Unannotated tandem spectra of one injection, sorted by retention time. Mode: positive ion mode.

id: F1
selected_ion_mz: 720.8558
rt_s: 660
productMz: [232.1160, 266.1528, 364.2273, 365.2381, 379.2306, 380.1690, 381.1533, 382.2166, 398.2425, 449.2146, 475.2699, 476.3050, 477.2595, 493.2423, 494.2355, 539.3376, 593.2439, 606.3206, 607.2882, 608.2802, 609.3306, 634.2744, 663.3306, 675.2906, 676.3876, 701.2991, 702.4611, 704.3480]
I: [7, 4, 14, 9, 8, 42, 11, 16, 4, 4, 13, 4, 9, 60, 17, 8, 4, 100, 85, 22, 20, 7, 4, 11, 6, 5, 4, 11]

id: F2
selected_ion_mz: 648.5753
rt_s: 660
productMz: [218.1438, 236.0643, 250.0925, 251.1288, 322.1750, 323.1536, 336.1566, 337.1858, 340.1397, 350.2014, 354.2108, 363.1985, 435.2525, 436.2445, 437.2665, 449.2387, 450.2381, 453.2395, 463.2405, 464.2148, 479.1725, 535.2766, 536.2361, 537.2244, 549.2805, 550.2750, 563.2535, 620.3649]
I: [7, 4, 11, 4, 25, 7, 42, 10, 3, 15, 6, 7, 59, 12, 3, 13, 4, 3, 82, 17, 4, 100, 31, 3, 31, 7, 10, 4]

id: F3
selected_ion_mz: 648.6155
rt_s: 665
productMz: [218.0638, 232.1744, 250.1699, 308.1726, 322.1483, 323.0864, 336.1698, 337.1416, 340.1487, 350.1484, 351.1533, 368.1644, 421.1703, 422.1881, 435.2305, 449.2071, 463.2746, 464.2220, 535.2454, 536.2247, 549.2550, 563.2554, 564.2423]
I: [4, 4, 3, 11, 28, 6, 26, 6, 3, 41, 5, 7, 14, 5, 18, 4, 18, 6, 100, 19, 2, 48, 11]

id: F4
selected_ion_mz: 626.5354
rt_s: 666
productMz: [186.1396, 186.8344, 196.0999, 197.0893, 200.0553, 210.1597, 211.1447, 214.1706, 228.1399, 314.0880, 345.2407, 386.2145, 398.8667, 399.1635, 400.1372, 413.2492, 441.2141, 459.3345, 475.1473, 513.2421, 514.2504, 515.3597, 598.2825, 599.0773, 599.4120, 608.3293, 609.3483, 615.8040]
I: [23, 6, 71, 11, 11, 100, 14, 65, 43, 5, 5, 4, 4, 27, 11, 21, 9, 8, 4, 58, 21, 7, 35, 4, 6, 5, 10, 4]

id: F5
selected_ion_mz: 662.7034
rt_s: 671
productMz: [218.1366, 219.0352, 236.1047, 336.1484, 337.1189, 338.1157, 354.1150, 449.2317, 450.1957, 543.3468, 549.2662, 550.3009, 551.2554]
I: [14, 2, 3, 82, 21, 5, 5, 33, 5, 3, 100, 21, 6]

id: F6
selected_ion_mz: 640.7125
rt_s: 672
productMz: [186.1710, 196.1505, 197.1430, 214.0842, 215.1964, 314.2464, 399.2010, 400.1475, 427.2372, 428.2845, 444.9302, 527.1897, 528.0886, 528.2870, 529.3212, 612.3048, 613.2770]
I: [4, 100, 7, 43, 2, 10, 10, 4, 34, 4, 2, 40, 4, 9, 3, 21, 5]

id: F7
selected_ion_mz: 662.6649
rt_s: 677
productMz: [218.0991, 236.0922, 336.1481, 337.1303, 338.2018, 354.1688, 449.2372, 450.2252, 477.2152, 549.2435, 550.2186, 551.2527]
I: [16, 3, 88, 14, 2, 12, 31, 11, 2, 100, 26, 5]

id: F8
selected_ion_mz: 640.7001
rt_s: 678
productMz: [186.1101, 196.1051, 197.0935, 209.9027, 214.1022, 215.0952, 268.1143, 314.1707, 398.9303, 414.1991, 427.2067, 428.2929, 445.2094, 514.4594, 527.2399, 528.2902, 612.3299, 613.2544, 613.4464]
I: [8, 100, 8, 2, 49, 11, 3, 9, 4, 2, 35, 9, 2, 3, 54, 22, 17, 6, 2]

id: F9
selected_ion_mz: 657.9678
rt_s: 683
productMz: [640.3234, 641.3109, 642.2902]
I: [100, 41, 5]

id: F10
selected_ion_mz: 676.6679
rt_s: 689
productMz: [218.1191, 232.0999, 236.1609, 336.1525, 337.1808, 350.1984, 351.1797, 352.2048, 354.2023, 368.1872, 449.2310, 450.2382, 463.2737, 464.2304, 563.2738, 564.2250, 565.2978, 632.3013]
I: [10, 2, 3, 40, 7, 59, 13, 3, 4, 6, 14, 2, 22, 4, 100, 27, 2, 2]

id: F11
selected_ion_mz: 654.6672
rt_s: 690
productMz: [186.1574, 196.1321, 197.1526, 200.1134, 210.1736, 211.1282, 214.1086, 215.1378, 228.1282, 229.1723, 268.2063, 328.1438, 329.0473, 413.0377, 427.2709, 428.2132, 441.2275, 442.2750, 459.1429, 513.1730, 541.2646, 542.2580, 543.2968, 626.3283, 627.3273]
I: [5, 100, 9, 12, 72, 7, 62, 5, 38, 6, 4, 11, 2, 4, 16, 12, 37, 7, 7, 4, 59, 17, 3, 19, 7]

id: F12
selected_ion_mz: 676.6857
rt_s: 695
productMz: [218.1312, 232.0714, 236.1194, 250.0786, 336.1758, 337.1269, 350.1733, 351.1660, 352.1004, 368.2274, 449.2420, 463.2344, 464.2732, 563.2737, 564.2477, 565.2498]
I: [7, 5, 2, 3, 39, 3, 78, 13, 2, 4, 15, 26, 3, 100, 24, 4]

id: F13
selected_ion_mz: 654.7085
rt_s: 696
productMz: [186.1945, 196.1199, 197.0919, 200.0507, 210.1203, 211.1303, 214.1135, 215.1057, 228.1085, 229.1167, 268.1596, 269.1631, 314.1449, 328.2092, 423.3657, 427.2223, 429.3343, 441.3058, 442.3027, 459.1722, 526.3817, 541.2653, 542.2303, 543.1199, 543.4437, 625.6541, 626.3337, 627.4286]
I: [9, 100, 15, 9, 91, 10, 62, 4, 26, 6, 4, 5, 4, 3, 3, 17, 3, 21, 11, 3, 6, 57, 19, 3, 3, 4, 44, 13]

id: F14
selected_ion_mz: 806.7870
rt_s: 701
productMz: [266.1248, 284.0834, 384.1630, 385.1617, 386.1856, 402.2050, 545.2195, 546.2239, 547.2104, 645.2671, 646.2113, 647.2676, 786.3145]
I: [12, 4, 80, 18, 3, 4, 39, 8, 2, 100, 33, 4, 3]

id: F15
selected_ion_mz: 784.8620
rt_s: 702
productMz: [234.0981, 234.9937, 244.1000, 245.1596, 262.1030, 263.1211, 280.0443, 362.1673, 363.1537, 441.2151, 495.0197, 495.2533, 523.2550, 524.2324, 540.4856, 541.1885, 623.2462, 624.2833, 756.3912, 757.3115, 766.2591]
I: [10, 3, 55, 10, 100, 12, 7, 14, 2, 2, 4, 3, 30, 5, 3, 23, 8, 3, 10, 4, 2]

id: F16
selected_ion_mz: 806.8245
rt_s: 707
productMz: [266.0977, 284.1237, 384.1424, 385.1377, 386.1257, 402.1817, 545.2018, 546.2327, 564.3203, 645.2542, 646.2365, 647.2565]
I: [10, 6, 88, 16, 4, 5, 35, 13, 2, 100, 35, 8]

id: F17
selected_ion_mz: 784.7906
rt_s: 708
productMz: [234.2048, 244.1278, 245.1392, 262.0984, 263.0912, 280.0775, 362.1975, 363.1949, 441.2213, 494.7824, 495.1965, 523.1862, 524.2754, 527.1102, 540.6367, 541.1737, 623.2089, 624.2479, 654.3696, 656.2386, 668.3253, 669.3464, 736.2739, 737.3016, 739.2851, 756.2791, 766.2291, 771.9791]
I: [8, 59, 13, 100, 14, 6, 12, 7, 4, 4, 7, 25, 12, 3, 3, 18, 5, 6, 3, 6, 56, 8, 3, 3, 42, 12, 4, 5]

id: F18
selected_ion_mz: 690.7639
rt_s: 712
productMz: [218.0655, 232.1553, 233.1033, 350.1766, 351.1941, 352.2072, 364.2123, 365.1994, 366.2492, 368.1552, 382.2288, 463.2299, 464.2094, 477.2290, 481.2778, 577.2855, 578.2656, 579.3271]
I: [3, 9, 4, 65, 10, 3, 34, 5, 2, 3, 3, 21, 3, 9, 2, 100, 21, 3]

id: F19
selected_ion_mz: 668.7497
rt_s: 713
productMz: [196.0920, 197.1281, 200.1019, 202.1158, 210.1471, 211.1337, 212.1973, 214.0851, 215.0718, 228.1423, 229.1461, 268.1469, 282.1656, 328.2052, 412.2210, 441.2593, 442.2134, 455.2617, 458.9632, 459.2423, 473.1732, 554.8167, 555.3088, 556.2631, 640.2798, 641.2713]
I: [39, 5, 9, 3, 100, 11, 3, 34, 5, 78, 7, 2, 4, 5, 2, 28, 7, 15, 4, 2, 4, 3, 64, 31, 31, 7]

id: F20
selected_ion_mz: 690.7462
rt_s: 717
productMz: [218.1080, 232.1096, 250.1235, 350.1743, 351.1656, 364.2098, 365.1862, 368.1837, 382.2489, 463.2572, 464.2514, 477.2587, 478.3177, 481.3619, 577.2695, 578.2542, 579.2521]
I: [3, 14, 3, 66, 15, 42, 9, 5, 2, 25, 6, 15, 2, 2, 100, 26, 4]

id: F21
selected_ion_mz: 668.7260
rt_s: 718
productMz: [186.0458, 196.1197, 197.1968, 200.0561, 210.1534, 211.1458, 214.1069, 215.0899, 228.1163, 229.1092, 246.1035, 328.2310, 329.0926, 341.2369, 359.3626, 441.2073, 442.3097, 455.2719, 459.1302, 473.1814, 554.9324, 555.2894, 556.2247, 639.9228, 640.3731, 641.4792, 650.3021]
I: [2, 24, 2, 10, 100, 13, 23, 3, 52, 4, 3, 2, 4, 3, 2, 17, 5, 9, 5, 2, 3, 46, 11, 2, 19, 6, 4]

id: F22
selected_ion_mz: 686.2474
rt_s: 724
productMz: [668.3983, 669.3361, 670.3341]
I: [100, 38, 10]

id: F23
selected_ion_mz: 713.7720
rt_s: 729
productMz: [210.1333, 211.1593, 228.1301, 441.3115, 555.3223, 640.4351, 668.3802, 669.3026, 670.3425]
I: [13, 2, 6, 3, 3, 3, 100, 27, 4]

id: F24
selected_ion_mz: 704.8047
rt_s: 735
productMz: [232.1495, 233.1342, 250.1267, 350.1550, 364.1944, 365.2050, 366.2354, 382.2556, 477.2503, 478.2740, 495.2511, 577.3524, 591.2983, 592.2784, 593.2841, 660.4503]
I: [14, 2, 3, 5, 95, 19, 4, 7, 34, 7, 3, 5, 100, 18, 4, 2]

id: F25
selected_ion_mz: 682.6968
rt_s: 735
productMz: [200.0858, 210.1827, 211.1443, 228.1313, 229.1560, 282.1052, 342.1886, 455.2965, 456.2802, 473.1371, 569.2980, 570.3055, 654.3746, 655.3376]
I: [5, 100, 11, 72, 5, 3, 6, 26, 6, 5, 38, 12, 16, 4]

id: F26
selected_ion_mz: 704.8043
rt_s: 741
productMz: [232.1240, 250.1868, 364.1957, 365.2003, 382.2060, 477.2765, 478.2567, 495.2842, 591.2996, 592.2888, 593.3291]
I: [12, 5, 97, 22, 8, 32, 7, 2, 100, 22, 4]

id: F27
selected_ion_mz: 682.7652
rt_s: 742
productMz: [200.1437, 210.1151, 211.1609, 228.1342, 229.1162, 282.1915, 342.1704, 427.0650, 455.2458, 456.1854, 457.2201, 473.2702, 569.3171, 570.2672, 654.4298, 655.3354]
I: [7, 100, 9, 51, 6, 2, 4, 3, 22, 6, 2, 3, 31, 10, 9, 2]

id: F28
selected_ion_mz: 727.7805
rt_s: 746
productMz: [210.1653, 228.1506, 435.3012, 455.2679, 473.2455, 569.3018, 654.3582, 682.3953, 683.3342, 684.3171]
I: [16, 7, 3, 3, 3, 3, 4, 100, 29, 5]

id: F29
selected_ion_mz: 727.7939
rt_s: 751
productMz: [210.1441, 211.1776, 228.1136, 435.3260, 436.2835, 453.3041, 455.2930, 473.1314, 569.3289, 654.3869, 682.3657, 683.3042, 684.3613]
I: [14, 3, 8, 3, 3, 2, 3, 3, 4, 4, 100, 35, 3]

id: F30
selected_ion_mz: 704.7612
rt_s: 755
productMz: [210.1420, 232.1123, 233.1676, 250.0769, 364.1875, 365.1828, 366.2113, 382.1577, 383.1761, 477.2656, 478.2963, 495.3345, 591.3278, 592.2682, 593.3274]
I: [3, 14, 2, 4, 100, 18, 2, 6, 2, 31, 6, 2, 91, 22, 3]

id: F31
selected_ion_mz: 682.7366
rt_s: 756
productMz: [200.0671, 210.1559, 211.1408, 228.1334, 229.0627, 282.0571, 342.1467, 455.2770, 456.0955, 456.3499, 473.0652, 473.2928, 569.3140, 570.2589, 654.4034, 655.3854]
I: [6, 100, 11, 58, 6, 2, 4, 22, 3, 5, 6, 3, 25, 8, 15, 7]

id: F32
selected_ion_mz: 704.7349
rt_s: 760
productMz: [210.1561, 232.0837, 250.1181, 364.1808, 365.2039, 366.1136, 382.2392, 383.1698, 477.2740, 478.2353, 591.3112, 592.3006, 593.2505]
I: [3, 13, 2, 100, 17, 2, 7, 2, 25, 6, 98, 22, 4]

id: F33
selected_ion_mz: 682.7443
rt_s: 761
productMz: [200.1727, 201.0084, 210.1477, 211.1733, 228.0840, 229.1256, 246.0617, 282.1942, 283.0493, 341.3272, 342.1567, 455.2690, 456.3040, 473.0548, 540.2446, 569.3165, 570.3105, 647.1785, 654.1230, 654.3821, 654.6057, 655.3342, 664.0534]
I: [6, 2, 100, 9, 64, 10, 3, 2, 4, 2, 2, 27, 4, 4, 2, 36, 11, 2, 3, 8, 3, 8, 2]

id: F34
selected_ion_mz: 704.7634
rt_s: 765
productMz: [210.1773, 232.0794, 250.1569, 364.2106, 365.1708, 366.2267, 382.1736, 383.2605, 477.2939, 478.2819, 495.2486, 591.3081, 592.2694, 593.2786]
I: [3, 13, 5, 98, 23, 3, 8, 2, 36, 9, 3, 100, 19, 3]

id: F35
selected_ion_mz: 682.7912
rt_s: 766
productMz: [199.9446, 200.2168, 210.1290, 211.1200, 228.1398, 229.1516, 342.2223, 343.1941, 455.3038, 456.2561, 473.2462, 569.2765, 570.2869, 571.1752, 654.3989, 655.2648]
I: [5, 3, 100, 8, 56, 6, 4, 3, 16, 8, 5, 27, 12, 4, 17, 4]

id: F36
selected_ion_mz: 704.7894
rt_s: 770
productMz: [232.1219, 233.1433, 250.1315, 364.2030, 365.2041, 366.2222, 382.1648, 477.2590, 478.2404, 495.3196, 591.2870, 592.2922, 593.3197, 604.3370]
I: [13, 2, 5, 100, 24, 4, 7, 31, 6, 3, 84, 24, 3, 2]

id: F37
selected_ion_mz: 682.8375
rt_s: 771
productMz: [200.1039, 210.1573, 211.1245, 228.1277, 229.1378, 282.2320, 342.1704, 343.0824, 427.1266, 455.2807, 456.2148, 473.1570, 540.3177, 568.9302, 569.3022, 570.3176, 571.2495, 654.4402, 655.4510]
I: [7, 100, 12, 47, 3, 2, 6, 3, 3, 20, 6, 3, 3, 2, 36, 12, 2, 17, 9]

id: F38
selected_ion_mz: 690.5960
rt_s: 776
productMz: [210.1459, 218.0282, 232.1586, 250.1018, 350.1560, 351.1737, 352.2108, 364.1849, 365.2136, 368.1909, 382.2207, 463.2652, 464.2930, 477.2441, 478.3144, 577.2877, 578.2942, 579.2822, 682.3608]
I: [2, 2, 11, 3, 65, 12, 3, 40, 8, 5, 3, 20, 6, 9, 3, 100, 22, 7, 6]

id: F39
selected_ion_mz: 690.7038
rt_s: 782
productMz: [218.1010, 232.0891, 350.1584, 351.1740, 352.1360, 364.2175, 365.1994, 366.2867, 368.2089, 463.2390, 464.2495, 477.2942, 478.1672, 577.2855, 578.2682, 579.3361]
I: [5, 10, 72, 13, 2, 40, 9, 3, 6, 25, 8, 11, 2, 100, 20, 5]

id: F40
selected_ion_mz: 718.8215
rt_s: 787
productMz: [232.1310, 233.1260, 246.1205, 250.1128, 264.1010, 350.1377, 364.1718, 365.2006, 366.2505, 378.2279, 379.2131, 382.1501, 396.2066, 477.2519, 478.3250, 491.2830, 492.2876, 495.2597, 591.2866, 592.2808, 605.3108, 606.3192, 607.2710]
I: [11, 2, 4, 3, 3, 3, 100, 24, 5, 34, 9, 9, 4, 17, 3, 28, 8, 3, 53, 13, 89, 27, 4]

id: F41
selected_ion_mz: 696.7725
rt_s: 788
productMz: [200.0566, 210.1721, 211.1125, 214.0978, 224.1540, 225.2216, 228.1105, 229.1703, 242.1178, 309.2186, 342.1350, 427.3349, 455.3651, 456.2617, 469.2703, 470.2078, 473.2340, 486.9017, 569.3295, 583.3195, 584.2552, 668.3987, 669.3299, 678.2988, 679.2323, 690.3168, 691.3884, 692.4350]
I: [10, 100, 9, 8, 91, 10, 72, 5, 29, 5, 4, 4, 10, 4, 26, 7, 7, 4, 10, 40, 13, 23, 10, 5, 4, 9, 18, 4]

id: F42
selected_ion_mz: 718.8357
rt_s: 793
productMz: [232.1336, 246.1629, 247.1121, 250.1033, 364.1931, 365.1949, 366.2310, 378.1918, 379.2214, 382.2037, 396.2067, 477.2517, 478.2329, 491.3157, 492.2970, 493.2084, 591.2983, 592.3064, 593.3188, 605.3179, 606.3054, 607.3496]
I: [13, 10, 3, 5, 100, 19, 3, 57, 13, 9, 4, 20, 4, 22, 6, 2, 52, 13, 4, 98, 22, 6]

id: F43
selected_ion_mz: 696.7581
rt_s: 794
productMz: [200.0489, 210.1261, 211.1239, 214.0657, 224.1556, 225.0963, 228.1394, 229.1246, 242.1271, 243.1691, 342.1515, 356.1288, 357.1651, 440.6793, 455.2459, 469.2824, 470.1528, 470.3328, 473.2115, 487.2648, 556.3550, 569.2935, 570.3497, 583.2977, 584.2990, 668.3909, 669.4477, 694.4464]
I: [7, 100, 12, 7, 100, 9, 86, 7, 34, 9, 4, 4, 7, 4, 15, 36, 5, 3, 5, 3, 5, 27, 19, 53, 18, 28, 14, 4]

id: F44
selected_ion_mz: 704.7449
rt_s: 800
productMz: [232.1182, 250.1399, 364.1997, 365.2001, 366.2363, 382.1981, 477.2420, 478.2673, 495.2874, 591.2946, 592.2855, 593.2693, 669.4704]
I: [12, 5, 100, 18, 2, 13, 29, 4, 2, 90, 20, 4, 6]

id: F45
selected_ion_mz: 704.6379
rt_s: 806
productMz: [232.1449, 250.1178, 364.1941, 365.1386, 366.2182, 382.2074, 383.1779, 433.2816, 477.2504, 478.2688, 479.2018, 591.2959, 592.2604, 593.2946, 669.4960, 670.4283]
I: [14, 4, 100, 22, 5, 9, 3, 3, 33, 7, 3, 97, 19, 5, 6, 3]

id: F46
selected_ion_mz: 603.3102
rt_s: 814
productMz: [239.0662, 265.0912, 341.2345, 413.6941, 422.2624, 422.7396, 423.2547, 427.2756, 483.3535, 484.3619, 485.3596, 499.3402, 523.3217, 524.3081, 530.3522, 561.1295, 583.3422, 584.3513, 585.3981, 601.4336]
I: [3, 2, 3, 3, 3, 4, 2, 2, 100, 28, 4, 3, 25, 5, 2, 3, 2, 5, 3, 4]

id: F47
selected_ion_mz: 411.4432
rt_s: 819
productMz: [121.0828, 133.1467, 145.1372, 161.1359, 171.1455, 173.0987, 175.1053, 191.0835, 199.0884, 213.1418, 217.1642, 227.1317, 241.1516, 251.1480, 267.1464, 269.1800, 270.1119, 271.2000, 281.2701, 285.1802, 287.1075, 291.0898, 309.2412, 323.2028, 341.3177, 353.2909, 393.3456, 395.2824]
I: [39, 36, 36, 33, 29, 88, 27, 85, 32, 28, 34, 31, 31, 36, 60, 99, 29, 26, 24, 100, 27, 26, 34, 39, 25, 96, 64, 49]

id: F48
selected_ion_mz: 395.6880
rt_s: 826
productMz: [201.1247, 209.1356, 227.1011, 237.1240, 241.1735, 251.1469, 252.1756, 253.1414, 267.2081, 269.1765, 270.1794, 271.1622, 283.2202, 293.1988, 294.2051, 297.2422, 307.1968, 308.2617, 311.1917, 312.1953, 325.2446, 326.2689, 335.2413, 337.2820, 351.2406, 376.3762, 377.3072, 378.2798]
I: [4, 4, 4, 8, 9, 24, 7, 5, 5, 36, 6, 12, 6, 34, 9, 8, 18, 5, 100, 19, 18, 4, 8, 5, 5, 6, 81, 20]

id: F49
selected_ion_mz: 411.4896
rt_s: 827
productMz: [121.1393, 173.0764, 187.0676, 189.1381, 190.1113, 191.0924, 195.0734, 215.2365, 231.1139, 249.0703, 251.1380, 255.1968, 267.1990, 269.1111, 283.1174, 285.1632, 287.2116, 323.2336, 341.2255, 353.2451, 365.2576, 366.1522, 375.1229, 375.3988, 392.2705, 393.2727, 394.2254, 402.7031]
I: [11, 17, 12, 11, 11, 10, 9, 10, 10, 10, 18, 9, 9, 48, 16, 32, 17, 11, 13, 16, 13, 12, 10, 22, 26, 100, 22, 9]

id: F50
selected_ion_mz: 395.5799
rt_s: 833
productMz: [197.1747, 199.0697, 201.1817, 231.1546, 241.2265, 251.1511, 252.1690, 253.1345, 255.1501, 265.1593, 269.1693, 270.1798, 271.2008, 279.1306, 283.2068, 293.2129, 294.2092, 297.2085, 307.1780, 308.2036, 311.2222, 312.2409, 325.2360, 326.1805, 335.3173, 337.2955, 377.3107, 378.2664]
I: [4, 4, 4, 3, 6, 25, 6, 10, 4, 5, 26, 11, 11, 4, 8, 29, 7, 5, 15, 5, 100, 16, 28, 4, 7, 4, 73, 25]

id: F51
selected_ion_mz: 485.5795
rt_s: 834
productMz: [230.2070, 245.1022, 295.1445, 301.2056, 303.0228, 305.1798, 311.2405, 313.2104, 315.1907, 359.0562, 361.1483, 372.2946, 373.1386, 385.1636, 394.2338, 405.1274, 407.2762, 421.1833, 424.4279, 427.3033, 439.1492, 441.1039, 442.2083, 445.2427, 456.2878, 466.4153, 467.2988, 468.3340]
I: [12, 12, 15, 14, 16, 13, 11, 33, 12, 26, 30, 18, 21, 17, 11, 12, 11, 15, 12, 23, 21, 31, 13, 28, 28, 100, 57, 21]

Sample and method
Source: Fungi
Mass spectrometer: amaZon X
Preparation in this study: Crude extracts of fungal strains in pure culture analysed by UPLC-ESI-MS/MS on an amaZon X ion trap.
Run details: material: crude extract of pure fungal culture; method: UPLC-ESI-MS/MS, amaZon X; setting: root endosphere isolate
Data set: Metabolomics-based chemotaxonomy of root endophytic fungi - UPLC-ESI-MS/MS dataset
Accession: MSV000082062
